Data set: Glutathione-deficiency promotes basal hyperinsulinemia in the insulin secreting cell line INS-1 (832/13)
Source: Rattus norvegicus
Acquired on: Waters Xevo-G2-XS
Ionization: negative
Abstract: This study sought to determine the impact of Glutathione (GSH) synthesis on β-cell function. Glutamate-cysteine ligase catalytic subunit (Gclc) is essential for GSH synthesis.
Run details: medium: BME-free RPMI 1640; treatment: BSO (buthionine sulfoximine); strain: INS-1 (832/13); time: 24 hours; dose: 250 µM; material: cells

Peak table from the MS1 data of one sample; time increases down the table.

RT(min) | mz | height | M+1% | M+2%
5.77 | 579.206 | 3.1e4 | 23 | -
5.77 | 401.128 | 2.3e4 | 16 | -
5.77 | 473.086 | 5.4e3 | 25 | -
5.77 | 377.084 | 4.7e4 | 12 | 34
5.77 | 502.112 | 1.8e4 | 18 | 18
5.78 | 535.179 | 7.8e4 | 17 | 7
5.78 | 404.103 | 5.0e4 | 13 | 4
5.78 | 506.153 | 3.4e4 | 20 | -
5.78 | 270.221 | 8.4e3 | - | -
5.78 | 562.138 | 6.5e3 | 26 | -
5.79 | 253.087 | 4.2e4 | 8 | 6
5.79 | 209.058 | 1.6e4 | 16 | -
5.79 | 164.037 | 1.2e4 | - | -
5.79 | 102.055 | 1.0e4 | - | -
5.79 | 278.042 | 7.0e3 | - | -
5.79 | 469.150 | 5.5e3 | - | -
5.79 | 290.086 | 5.2e4 | 12 | -
5.79 | 154.946 | 1.4e4 | - | -
5.79 | 173.080 | 6.4e3 | - | -
5.80 | 172.956 | 2.5e4 | - | -
5.80 | 196.993 | 8.8e3 | - | -
5.80 | 322.068 | 8.2e3 | - | -
5.80 | 464.088 | 8.0e3 | 17 | -
5.80 | 232.925 | 7.5e3 | - | -
5.80 | 165.018 | 6.9e3 | - | -
5.80 | 355.116 | 1.4e4 | - | -
5.80 | 280.101 | 6.0e3 | - | -
5.80 | 150.040 | 5.3e3 | - | -
5.81 | 487.176 | 8.4e4 | 17 | 5
5.81 | 361.114 | 2.2e4 | 13 | -
5.81 | 454.110 | 1.9e4 | - | -
5.81 | 528.198 | 8.4e3 | - | -
5.81 | 421.135 | 7.7e3 | 22 | -
5.81 | 458.138 | 5.6e3 | - | -
5.81 | 230.037 | 7.2e4 | - | -
5.81 | 332.087 | 2.2e4 | 17 | -
5.81 | 446.176 | 7.5e3 | 34 | -
5.81 | 363.102 | 6.5e3 | - | -
5.81 | 370.158 | 5.6e3 | 21 | -
5.82 | 405.141 | 4.1e4 | 15 | 8
5.82 | 167.043 | 1.6e4 | - | -
5.83 | 292.056 | 1.2e4 | 11 | -
5.83 | 251.097 | 8.8e3 | - | -
5.83 | 508.195 | 6.0e3 | 34 | -
5.83 | 227.066 | 5.1e4 | 8 | -
5.83 | 395.114 | 1.1e4 | 17 | -
5.83 | 162.029 | 1.1e4 | - | -
5.83 | 118.040 | 1.0e4 | - | -
5.83 | 359.122 | 7.6e3 | 26 | -
5.83 | 296.085 | 6.3e3 | - | -
5.84 | 145.285 | 7.7e4 | - | -
5.84 | 313.435 | 6.0e4 | - | -
5.84 | 227.062 | 4.8e4 | 8 | -
5.84 | 314.289 | 3.2e4 | - | -
5.84 | 649.213 | 1.3e4 | 26 | 6
5.84 | 329.086 | 1.3e4 | 17 | -
5.84 | 817.265 | 1.3e4 | 30 | 9
5.84 | 239.087 | 8.1e3 | 10 | -
5.84 | 460.187 | 6.3e3 | - | -
5.84 | 125.035 | 5.8e3 | - | -
5.84 | 481.165 | 6.2e4 | 16 | 3
5.84 | 145.859 | 3.1e4 | - | -
5.84 | 221.092 | 1.0e4 | - | -
5.84 | 270.221 | 8.6e3 | - | -
5.84 | 985.321 | 6.1e3 | - | -
5.85 | 288.087 | 3.9e4 | - | -
5.85 | 101.071 | 1.0e4 | - | -
5.86 | 251.094 | 7.8e3 | - | -
5.87 | 287.125 | 7.7e3 | - | -
5.87 | 203.019 | 6.1e3 | - | -
5.87 | 1199.065 | 9.9e3 | 151 | -
5.87 | 446.181 | 8.0e3 | - | -
5.89 | 272.086 | 7.5e4 | 9 | -
5.89 | 217.061 | 1.6e4 | 10 | -
5.89 | 231.057 | 1.4e4 | - | -
5.89 | 270.167 | 1.2e4 | - | -
5.89 | 269.162 | 6.9e3 | - | -
5.89 | 104.034 | 6.6e4 | 4 | 1
5.89 | 186.037 | 6.8e3 | - | -
5.90 | 328.113 | 6.3e3 | - | -
5.91 | 131.045 | 1.4e4 | - | -
5.91 | 185.056 | 1.2e4 | - | -
5.91 | 450.116 | 7.8e3 | - | -
5.91 | 113.034 | 5.9e3 | - | -
5.92 | 303.110 | 2.2e4 | 12 | -
5.93 | 287.122 | 5.5e3 | - | -
5.94 | 172.956 | 9.5e3 | - | -
5.94 | 255.232 | 6.4e3 | - | -
5.94 | 154.946 | 5.8e3 | - | -
5.95 | 448.152 | 7.8e4 | 19 | 9
5.95 | 407.133 | 7.5e3 | - | -
5.95 | 344.104 | 5.8e3 | 21 | -
5.95 | 367.119 | 1.1e4 | 19 | -
5.95 | 457.154 | 8.0e3 | - | -
5.95 | 344.109 | 5.9e3 | - | -
5.96 | 331.111 | 1.3e4 | 17 | -
5.96 | 248.970 | 9.3e3 | - | -
5.97 | 334.112 | 2.2e4 | - | -
5.97 | 378.150 | 6.0e3 | - | -
5.97 | 318.100 | 5.5e3 | - | -
5.97 | 101.023 | 2.6e4 | 5 | -
5.97 | 214.071 | 1.6e4 | 12 | -
5.97 | 493.164 | 7.4e3 | - | -
5.97 | 300.070 | 5.8e3 | - | -
5.97 | 540.179 | 5.4e3 | - | -
5.97 | 348.110 | 5.4e3 | - | -
5.98 | 308.097 | 6.9e4 | 13 | 4
5.98 | 583.193 | 1.8e4 | 24 | -
5.98 | 365.080 | 1.7e4 | - | -
5.98 | 228.063 | 1.5e4 | - | -
5.98 | 275.049 | 1.4e4 | - | -
5.98 | 262.091 | 1.2e4 | - | -
5.98 | 118.049 | 7.7e4 | 4 | 2
5.98 | 403.132 | 4.2e4 | 16 | -
5.98 | 469.153 | 2.4e4 | 19 | -
5.98 | 379.122 | 2.3e4 | 17 | -
5.98 | 166.061 | 1.9e4 | - | -
5.98 | 232.082 | 1.5e4 | 13 | -
5.98 | 107.047 | 1.4e4 | 8 | -
5.98 | 355.112 | 1.3e4 | - | -
5.98 | 262.094 | 1.1e4 | - | -
5.98 | 251.039 | 8.4e3 | - | -
5.98 | 188.043 | 8.2e3 | - | -
5.98 | 220.082 | 6.1e3 | - | -
5.99 | 248.066 | 1.5e4 | - | -
5.99 | 547.782 | 6.8e3 | 64 | -
5.99 | 892.211 | 6.0e3 | 40 | -
5.99 | 445.600 | 2.7e4 | 36 | -
6.00 | 248.973 | 8.5e3 | - | -
6.00 | 288.091 | 7.8e3 | - | -
6.00 | 282.065 | 2.0e4 | 11 | -
6.00 | 433.193 | 1.9e4 | 19 | -
6.00 | 377.058 | 7.5e3 | - | -
6.01 | 322.113 | 3.3e4 | 13 | -
6.01 | 161.045 | 1.2e4 | - | -
6.01 | 251.097 | 5.4e3 | - | -
6.01 | 305.098 | 2.1e4 | 14 | -
6.01 | 286.099 | 1.5e4 | - | -
6.01 | 203.066 | 6.6e3 | - | -
6.01 | 167.063 | 6.0e3 | - | -
6.01 | 293.086 | 5.4e3 | - | -
6.02 | 402.162 | 8.2e4 | 12 | 3
6.02 | 299.099 | 2.1e4 | 17 | -
6.02 | 539.165 | 1.3e4 | - | -
6.02 | 937.370 | 9.7e3 | 36 | -
6.02 | 446.190 | 6.8e3 | - | -
6.02 | 447.178 | 6.6e3 | - | -
6.02 | 411.164 | 6.3e3 | 21 | -
6.02 | 1194.475 | 6.0e3 | 48 | 18
6.02 | 388.144 | 5.9e3 | 21 | -
6.02 | 258.069 | 5.8e3 | - | -
6.02 | 319.091 | 5.5e3 | - | -
6.02 | 242.366 | 6.9e4 | - | -
6.02 | 197.021 | 6.2e4 | 5 | 2
6.02 | 152.994 | 4.0e4 | - | -
6.02 | 226.048 | 4.0e4 | - | -
6.02 | 316.440 | 3.7e4 | - | -
6.02 | 231.057 | 3.0e4 | - | -
6.02 | 383.111 | 2.8e4 | 21 | 8
6.02 | 168.042 | 1.8e4 | 5 | -
6.02 | 707.190 | 1.3e4 | 24 | 6
6.02 | 245.076 | 1.2e4 | - | -
6.02 | 243.233 | 1.2e4 | - | -
6.02 | 494.190 | 1.0e4 | 21 | 11
6.02 | 410.097 | 8.8e3 | - | -
6.02 | 375.151 | 6.6e3 | 20 | -
6.02 | 411.159 | 5.9e3 | 22 | -
6.02 | 450.092 | 5.3e3 | - | -
6.02 | 292.070 | 5.3e3 | - | -
6.03 | 78.957 | 5.6e4 | - | -
6.03 | 442.122 | 4.7e4 | 13 | -
6.03 | 830.322 | 2.0e4 | 30 | 10
6.03 | 185.021 | 1.2e4 | - | -
6.03 | 398.120 | 1.2e4 | 15 | -
6.03 | 956.331 | 1.1e4 | 35 | 11
6.03 | 499.181 | 9.8e3 | 20 | 9
6.03 | 964.298 | 7.7e3 | 33 | 11
6.03 | 816.306 | 7.6e3 | 28 | -
6.03 | 942.316 | 5.8e3 | 30 | -
6.04 | 417.161 | 7.5e3 | - | -
6.04 | 280.410 | 2.1e4 | - | -
6.05 | 195.049 | 6.4e4 | 7 | -
6.05 | 236.076 | 4.9e4 | - | -
6.05 | 328.112 | 3.0e4 | 15 | -
6.05 | 537.203 | 2.5e4 | 23 | -
6.05 | 287.084 | 1.4e4 | - | -
6.05 | 116.034 | 1.2e4 | - | -
6.05 | 227.112 | 8.3e3 | - | -
6.05 | 287.087 | 1.4e4 | - | -
6.05 | 187.107 | 5.3e3 | - | -
6.06 | 343.111 | 7.6e4 | 13 | 2
6.06 | 448.153 | 5.0e4 | - | -
6.06 | 463.152 | 4.0e4 | 17 | 4
6.06 | 407.126 | 3.4e4 | 16 | -
6.06 | 373.121 | 2.7e4 | - | -
6.06 | 362.106 | 1.5e4 | 22 | 14
6.06 | 301.100 | 1.1e4 | - | -
6.06 | 421.143 | 6.1e3 | 24 | -
6.06 | 583.196 | 4.1e4 | 20 | 5
6.06 | 493.163 | 1.5e4 | - | -
